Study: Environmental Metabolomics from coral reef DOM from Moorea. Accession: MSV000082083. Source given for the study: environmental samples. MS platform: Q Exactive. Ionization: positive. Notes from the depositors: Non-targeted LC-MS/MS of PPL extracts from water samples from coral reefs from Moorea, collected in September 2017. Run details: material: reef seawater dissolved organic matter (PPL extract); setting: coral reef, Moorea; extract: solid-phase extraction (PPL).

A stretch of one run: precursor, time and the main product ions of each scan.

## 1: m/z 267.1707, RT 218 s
75.044/8|81.034/4|83.049/6|89.060/6|95.049/4|99.044/7|101.060/16|111.044/32|115.076/5|119.071/4|125.060/12|129.055/27|139.039/16|141.055/6|143.071/26|153.055/4|171.066/6|185.081/8|203.155/8|231.150/41|249.160/22|267.171/100

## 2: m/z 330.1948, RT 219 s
77.006/16|89.060/11|95.016/43|121.032/6|145.068/31|147.047/28|189.094/100|277.147/36|295.157/8

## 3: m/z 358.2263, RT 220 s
77.006/11|89.060/6|95.016/29|145.068/25|147.047/22|189.094/100|203.107/6|231.102/6|249.112/6|259.097/7|277.109/12|277.147/49|295.119/10|295.158/14|305.103/13|305.139/8|308.113/6|323.114/25|323.150/9|323.253/10|341.125/16|341.264/9

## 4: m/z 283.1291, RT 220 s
149.071/16|151.087/9|163.087/59|164.071/5|191.083/4|205.098/16|208.085/26|211.108/10|218.069/6|223.109/29|233.093/22|250.095/9|265.119/100

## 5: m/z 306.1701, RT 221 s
86.060/1|96.081/14|119.086/2|143.086/2|173.060/2|177.091/2|188.092/1|191.070/2|200.143/1|205.086/4|214.087/3|228.139/9|238.123/1|253.107/1|256.134/12|260.165/5|270.150/1|273.137/2|274.145/23|288.126/1|288.160/18|306.171/100

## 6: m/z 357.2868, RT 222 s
96.081/11|113.108/5|114.092/12|209.165/30|227.176/14|322.249/77|340.260/100

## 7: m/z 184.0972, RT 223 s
110.060/15|124.076/45|142.087/5|152.071/100|184.096/22

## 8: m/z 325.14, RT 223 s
81.034/12|99.044/8|173.096/5|175.088/6|191.082/100|201.091/5|215.106/5|261.114/5|262.108/4|275.103/9|279.129/4|289.113/6|293.114/10|307.129/47|307.164/6|308.113/8|325.139/36

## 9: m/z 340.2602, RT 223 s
96.081/22|113.107/12|114.092/24|209.165/53|226.192/6|227.176/23|322.249/100|340.260/85

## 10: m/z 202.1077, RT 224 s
96.045/14|100.039/21|100.076/11|114.055/13|128.071/28|142.050/5|142.087/100|156.066/9|160.097/66|170.081/28|185.081/5|202.108/10

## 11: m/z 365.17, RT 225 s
109.065/3|213.088/4|273.117/5|287.098/3|287.137/4|301.115/9|301.147/4|305.148/4|315.134/12|319.122/4|329.141/4|333.110/5|333.145/80|347.121/9|347.160/15|348.150/3|365.171/100

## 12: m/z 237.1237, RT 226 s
93.070/6|95.086/8|98.060/6|105.070/6|109.065/13|119.086/6|120.081/13|121.065/5|131.086/6|145.101/6|149.096/7|164.107/43|166.123/7|177.089/6|180.102/7|191.105/6|192.102/37|205.098/29|219.115/9|219.153/6|220.097/6|237.124/100
